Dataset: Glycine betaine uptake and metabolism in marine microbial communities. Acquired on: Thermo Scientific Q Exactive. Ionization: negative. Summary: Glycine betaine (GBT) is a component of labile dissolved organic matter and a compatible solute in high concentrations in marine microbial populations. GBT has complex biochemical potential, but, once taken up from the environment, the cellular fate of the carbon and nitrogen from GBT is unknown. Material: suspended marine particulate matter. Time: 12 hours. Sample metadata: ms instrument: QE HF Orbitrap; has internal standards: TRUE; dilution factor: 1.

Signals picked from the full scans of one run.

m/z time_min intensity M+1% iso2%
132.0556 6.30 1.6e6 - -
145.0509 6.30 1.1e6 - -
83.0238 6.40 3.2e6 - -
82.0398 6.40 1.6e6 - -
65.0132 6.40 1.3e6 - -
60.9667 6.47 1.1e6 - -
60.9829 6.48 1.3e6 - -
60.9833 6.51 1.3e6 - -
94.9793 6.65 3.1e6 - -
65.0132 6.65 2.3e6 - -
106.0398 6.70 3.1e6 - -
60.9667 6.70 1.2e6 - -
303.6811 6.78 1.5e6 - -
106.0398 6.84 8.5e6 - -
60.9830 6.84 1.5e6 - -
132.0556 6.84 1.1e6 - -
60.9666 6.90 1.7e6 - -
61.0165 6.90 1.1e6 - -
94.9793 6.92 3.0e6 - -
60.9830 6.93 1.3e6 - -
78.9176 6.97 3.1e7 - -
61.0004 6.97 1.5e6 - -
80.9155 6.98 3.7e7 - -
106.0398 7.00 1.1e7 6 -
107.0350 7.00 2.4e6 - -
83.0238 7.00 2.3e6 - -
109.0395 7.00 1.7e6 - -
60.9665 7.00 1.4e6 - -
132.0555 7.00 1.2e6 - -
91.0289 7.00 1.1e6 - -
82.0398 7.00 1.1e6 - -
145.0509 7.00 1.1e6 - -
178.8433 7.06 1.9e6 - -
106.0398 7.08 5.4e6 - -
142.9161 7.08 3.3e6 - -
180.8413 7.08 2.0e6 - -
140.9182 7.12 3.2e6 - -
61.0001 7.14 1.4e6 - -
60.9957 7.19 6.8e6 - -
60.0079 7.19 2.8e6 - -
60.9829 7.22 1.3e6 - -
61.9951 7.26 1.1e7 - -
60.9878 7.26 7.4e6 - -
62.9960 7.28 8.2e6 - -
60.9831 7.28 1.5e6 - -
60.9918 7.39 7.1e8 - -
60.0079 7.40 4.0e6 - -
60.9831 7.45 1.4e6 - -
83.0238 7.50 1.8e6 - -
109.0395 7.50 1.2e6 - -
60.9958 7.51 7.1e6 - -
80.9639 7.51 1.6e6 - -
306.6780 7.56 1.2e6 - -
302.6824 7.56 1.1e6 - -
61.0006 7.60 1.5e6 - -
304.6802 7.62 1.4e6 - -
301.6830 7.62 1.2e6 - -
60.9832 7.64 1.3e6 - -
106.0398 7.70 8.3e6 5 -
107.0351 7.70 2.1e6 - -
132.0556 7.70 1.7e6 - -
109.0395 7.70 1.2e6 - -
60.9667 7.71 1.8e6 - -
61.0165 7.71 1.1e6 - -
94.9793 7.80 3.3e6 - -
134.8935 7.83 1.5e6 - -
60.9667 7.90 1.3e6 - -
60.9956 7.96 6.4e6 - -
60.9667 7.97 1.1e6 - -
60.0079 8.03 2.0e6 - -
78.9176 8.08 2.9e6 - -
170.8324 8.11 1.3e6 - -
61.0006 8.14 1.1e6 - -
83.0238 8.19 1.5e6 - -
98.9656 8.20 1.8e6 - -
134.8935 8.27 3.0e6 - -
61.0168 8.28 1.1e6 - -
60.9878 8.49 4.3e6 - -
92.9268 8.49 1.6e6 - -
128.8910 8.50 1.8e6 - -
94.9793 8.52 1.6e6 - -
94.9238 8.65 1.1e6 - -
153.0385 8.74 1.2e6 - -
61.9870 8.80 1.6e6 - -
155.0009 8.82 1.4e6 - -
61.9870 9.18 2.1e6 - -
61.9870 9.37 2.3e6 - -
70.9448 9.41 1.8e6 - -
72.9418 9.43 1.5e6 - -
96.9685 9.48 1.1e7 - -
98.9656 9.51 4.7e6 - -
154.0169 9.54 2.0e6 4 -
167.0123 9.54 1.6e6 4 6
130.8881 9.55 5.7e6 10 37
106.0398 9.55 5.4e6 6 -
128.8910 9.55 4.9e6 13 -
61.0165 9.57 1.1e6 - -
134.8935 9.58 2.1e6 - -
170.8324 9.60 2.2e6 - -
172.8292 9.60 1.4e6 - -
168.8353 9.60 1.3e6 - -
61.0004 9.63 1.3e6 - -
94.9793 9.65 2.7e6 - -
60.9827 9.68 1.2e6 - -
135.0287 9.69 2.1e6 - -
96.9685 9.83 1.9e6 - -
61.0005 9.85 1.4e6 - -
80.9639 9.85 1.1e6 - -
60.0079 9.86 2.2e6 - -
61.9870 9.88 2.5e6 - -
129.0182 9.88 1.2e6 - -
60.9823 9.93 1.3e6 - -
60.9829 9.98 1.4e6 - -
60.9666 9.98 1.4e6 - -
96.9685 9.98 1.3e6 - -
115.0025 9.99 6.7e6 4 -
61.9870 9.99 2.7e6 - -
71.0126 9.99 1.3e6 - -
80.9639 10.04 1.0e6 - -
60.9832 10.09 1.3e6 - -
106.0398 10.10 1.0e7 6 -
107.0351 10.10 3.6e6 - -
83.0238 10.10 2.3e6 - -
109.0395 10.10 2.1e6 - -
245.0429 10.10 1.8e6 8 -
132.0556 10.10 1.7e6 - -
145.0509 10.10 1.5e6 - -
91.0289 10.10 1.3e6 - -
60.9832 10.19 1.4e6 - -
124.0062 10.25 6.5e6 - -
107.0351 10.30 1.2e6 - -
61.0005 10.34 1.5e6 - -
128.0314 10.37 1.9e6 - -
60.9828 10.42 1.3e6 - -
61.0016 10.44 1.3e6 - -
181.0710 10.45 1.4e6 - -
60.9830 10.53 1.3e6 - -
60.9957 10.56 7.2e6 - -
106.0398 10.65 8.8e6 5 -
107.0351 10.65 2.4e6 - -
83.0238 10.65 2.1e6 - -
109.0395 10.65 1.9e6 - -
132.0556 10.65 1.5e6 - -
91.0289 10.65 1.1e6 - -
145.0509 10.65 1.1e6 - -
60.9831 10.69 1.5e6 - -
76.9687 10.72 1.7e6 - -
94.9793 10.75 1.7e7 - -
60.9878 10.75 7.3e6 - -
172.9570 10.75 6.3e6 - -
154.9463 10.75 2.3e6 - -
165.0184 10.77 1.6e7 9 -
121.0283 10.78 5.5e6 7 -
61.0002 10.83 1.1e6 - -
60.9666 10.86 1.8e6 - -
60.9828 10.86 1.5e6 - -
61.0165 10.86 1.4e6 - -
109.0395 10.94 1.6e6 - -
60.0079 10.97 2.2e6 - -
106.0398 10.98 6.7e6 5 -
107.0351 10.98 3.2e6 - -
132.0556 10.98 1.7e6 - -
60.9829 10.98 1.5e6 - -
60.9826 11.08 1.2e6 - -
60.9878 11.09 7.4e6 - -
60.9829 11.12 1.5e6 - -
61.9870 11.17 2.2e6 - -
61.0004 11.20 1.5e6 - -
80.9639 11.22 1.1e6 - -
61.0166 11.25 1.2e6 - -
107.0351 11.29 2.1e6 - -
132.0556 11.29 1.2e6 - -
60.9816 11.38 1.2e6 - -
60.9830 11.41 1.5e6 - -
106.0398 11.49 6.0e6 - -
61.0004 11.49 1.5e6 - -
65.0132 11.54 1.5e6 - -
60.9666 11.58 1.9e6 - -
61.0165 11.58 1.4e6 - -
60.9830 11.62 1.3e6 - -
62.9960 11.63 8.0e6 - -
351.0409 11.63 1.5e6 15 -
61.9951 11.68 1.1e7 - -
60.9831 11.68 1.5e6 - -
317.0547 11.75 8.9e6 10 5
146.0448 11.79 4.3e6 6 -
353.1492 11.89 4.7e6 - -
107.0351 12.00 1.9e6 - -
60.9835 12.00 1.1e6 - -
132.0556 12.06 1.3e6 - -
109.0395 12.06 1.2e6 - -
90.9701 12.08 1.1e6 - -
60.9666 12.09 1.2e6 - -
106.0398 12.14 8.7e6 - -
121.0433 12.14 5.3e6 4 -
107.0351 12.14 3.2e6 - -
83.0238 12.14 2.7e6 - -
109.0395 12.14 2.5e6 - -
117.0181 12.14 2.4e6 4 -
132.0556 12.14 1.5e6 - -
60.9827 12.14 1.3e6 - -
145.0509 12.14 1.3e6 - -
60.9828 12.35 1.4e6 - -
61.0004 12.40 1.5e6 - -
60.9667 12.43 2.0e6 - -
61.0164 12.43 1.3e6 - -
106.0398 12.48 1.0e7 5 -
107.0351 12.48 3.9e6 - -
132.0556 12.48 2.5e6 5 -
109.0395 12.48 2.0e6 - -
145.0509 12.48 1.7e6 - -
131.0352 12.48 1.3e6 - -
91.0289 12.48 1.2e6 - -
171.0667 12.48 1.2e6 - -
165.0184 12.49 7.3e6 9 -
121.0283 12.49 1.4e6 - -
60.9837 12.49 1.4e6 - -
60.9830 12.52 1.4e6 - -
60.9667 12.57 1.3e6 - -
60.0079 12.70 1.8e6 10 -
353.1491 12.73 4.0e6 - -
133.0131 12.73 1.5e6 - -
60.9826 12.74 1.4e6 - -
60.0079 12.76 1.6e6 - -
90.9701 12.77 1.1e6 - -
106.0398 12.82 1.1e7 - -
83.0238 12.82 3.0e6 - -
109.0395 12.82 2.9e6 - -
145.0509 12.82 1.8e6 - -
132.0556 12.82 1.7e6 - -
91.0289 12.82 1.5e6 - -
65.0132 12.82 1.4e6 - -
136.0505 12.82 1.1e6 - -
68.0129 12.82 1.1e6 - -
92.0241 12.82 1.1e6 - -
148.0506 12.82 1.1e6 - -
107.0351 12.87 2.9e6 - -
60.9828 12.87 1.5e6 - -
60.0079 12.91 2.0e6 8 -
74.9925 12.96 1.4e6 - -
60.9829 13.04 1.1e6 - -
106.0398 13.10 7.2e6 - -
61.9870 13.12 1.9e6 - -
107.0351 13.21 1.9e6 - -
60.9831 13.27 1.5e6 - -
60.9879 13.29 6.8e6 - -
60.0079 13.31 1.9e6 - -
90.9701 13.47 1.2e6 - -
65.0132 13.48 2.2e6 - -
68.0129 13.48 1.1e6 - -
60.9831 13.56 1.4e6 - -
106.0398 13.58 1.1e7 6 -
107.0351 13.58 4.1e6 - -
83.0238 13.58 3.0e6 - -
109.0395 13.58 2.8e6 7 -
65.0132 13.58 2.2e6 - -
132.0556 13.58 2.0e6 - -
91.0289 13.58 1.7e6 - -
145.0509 13.58 1.6e6 - -
92.0241 13.58 1.3e6 - -
136.0505 13.58 1.1e6 - -
66.0085 13.59 1.1e6 - -
68.0129 13.59 1.1e6 - -
140.9763 13.61 8.2e6 - -
95.9829 13.61 4.2e6 - -
118.9408 13.64 1.2e6 - -
61.0165 13.69 1.9e6 - -
61.0005 13.70 1.5e6 - -
98.9546 13.75 4.6e7 - -
60.9879 13.75 7.8e6 - -
216.9089 13.75 4.1e6 - -
79.9560 13.76 3.9e6 - -
60.9829 13.76 1.7e6 - -
96.9409 13.76 1.4e6 - -
314.8644 13.78 4.4e6 15 25
195.9263 13.78 2.8e6 - -
60.9667 13.78 2.5e6 - -
216.8965 13.78 1.2e6 - -
96.7137 13.78 1.1e6 - -
96.9588 13.79 9.8e8 0 1
194.9268 13.79 1.8e8 0 9
97.9582 13.79 7.9e6 - -
176.9160 13.79 2.1e6 - -
330.8418 13.79 1.7e6 - -
61.0174 13.79 1.4e6 - -
292.8949 13.81 1.4e6 - -
60.9918 13.82 7.4e8 - -
97.2048 13.82 1.1e6 - -
145.0509 13.86 1.4e6 - -
60.9835 13.87 1.2e6 - -
60.0079 13.89 2.0e6 - -
61.0165 13.92 1.7e6 - -
60.9957 13.94 6.9e6 - -
136.9389 13.97 1.6e6 - -
118.9408 13.98 1.5e6 - -
88.9868 14.02 3.6e6 - -
60.9825 14.02 1.2e6 - -
106.0398 14.06 1.1e7 5 -
107.0351 14.06 4.8e6 - -
109.0395 14.06 3.5e6 - -
83.0238 14.06 3.0e6 - -
132.0556 14.06 2.2e6 - -
65.0132 14.06 2.1e6 - -
145.0509 14.06 2.0e6 - -
91.0289 14.06 1.6e6 - -
136.0505 14.06 1.5e6 - -
92.0241 14.06 1.3e6 - -
60.9830 14.06 1.3e6 - -
131.0352 14.06 1.2e6 - -
148.0506 14.06 1.2e6 - -
163.0616 14.06 1.1e6 - -
60.9667 14.17 1.4e6 - -
96.9588 14.22 5.2e7 - -
98.9546 14.22 2.3e6 - -
60.9833 14.27 1.2e6 - -
60.9829 14.32 1.2e6 - -
106.0399 14.37 6.7e6 - -
61.0003 14.37 1.2e6 - -
61.9870 14.38 1.9e6 - -
74.9925 14.38 1.2e6 - -
60.9829 14.53 1.0e6 - -
106.0398 14.54 1.1e7 6 -
109.0395 14.54 3.7e6 6 -
107.0351 14.54 3.6e6 - -
83.0238 14.54 3.6e6 - -
132.0556 14.54 2.1e6 9 -
91.0289 14.54 1.9e6 - -
65.0132 14.54 1.9e6 - -
92.0242 14.54 1.4e6 - -
68.0129 14.54 1.3e6 - -
136.0505 14.54 1.2e6 - -
148.0506 14.54 1.2e6 - -
122.0348 14.54 1.1e6 - -
163.0616 14.54 1.1e6 - -
66.0085 14.54 1.1e6 - -
145.0509 14.62 1.7e6 - -
60.9667 14.64 1.2e6 - -
74.9925 14.65 1.2e6 - -
60.9667 14.72 1.7e6 - -
60.9830 14.83 1.1e6 - -
96.9589 14.91 9.7e6 - -
60.9830 14.92 1.2e6 - -
107.0351 14.94 3.7e6 - -
83.0238 14.94 2.2e6 - -
132.0556 14.94 2.1e6 - -
65.0133 14.94 1.2e6 - -
65.0132 15.04 1.9e6 - -
66.0085 15.04 1.1e6 - -
131.0352 15.04 1.1e6 - -
60.0079 15.05 2.1e6 8 -
145.0509 15.05 1.4e6 - -
60.9831 15.07 1.3e6 - -
96.9588 15.16 1.3e6 - -
60.9829 15.25 1.2e6 - -
116.9273 15.29 1.8e6 - -
90.0085 15.29 1.2e6 - -
145.0509 15.33 1.3e6 - -
132.0556 15.35 1.8e6 - -
65.0132 15.38 1.8e6 - -
61.0005 15.40 1.4e6 - -
60.9829 15.43 1.2e6 - -
90.9701 15.44 1.6e6 - -
90.9701 15.61 1.4e6 - -
60.9957 15.66 7.1e6 - -
209.0086 15.66 1.6e6 - -
68.0129 15.69 1.1e6 - -
136.0505 15.69 1.1e6 - -
60.9830 15.72 1.4e6 - -
106.0398 15.76 9.3e6 - -
83.0238 15.76 3.6e6 - -
145.0509 15.76 1.5e6 - -
148.0506 15.76 1.1e6 - -
74.9925 15.79 1.5e6 - -
61.9870 15.85 2.1e6 - -
66.0085 15.87 1.3e6 - -
109.0395 15.88 2.5e6 - -
65.0132 15.88 1.9e6 - -
91.0289 15.88 1.5e6 - -
60.9829 15.88 1.2e6 - -
92.0241 15.88 1.1e6 - -
106.0398 15.90 9.5e6 - -
60.9823 15.96 1.1e6 - -
83.0238 16.02 4.2e6 - -
109.0395 16.02 3.5e6 - -
145.0509 16.02 1.9e6 7 -
68.0129 16.02 1.5e6 - -
82.0285 16.02 1.1e6 - -
120.0555 16.02 1.1e6 - -
122.0348 16.02 1.1e6 - -
60.9832 16.12 1.3e6 - -
107.0351 16.15 3.5e6 - -
132.0556 16.15 2.0e6 - -
61.0009 16.18 1.1e6 - -
60.9879 16.27 7.3e6 - -
90.9701 16.27 1.6e6 - -
60.9667 16.32 1.1e6 - -
61.0005 16.35 1.3e6 - -
90.9701 16.37 1.4e6 - -
65.0132 16.49 1.7e6 - -
106.0398 16.51 1.1e7 - -
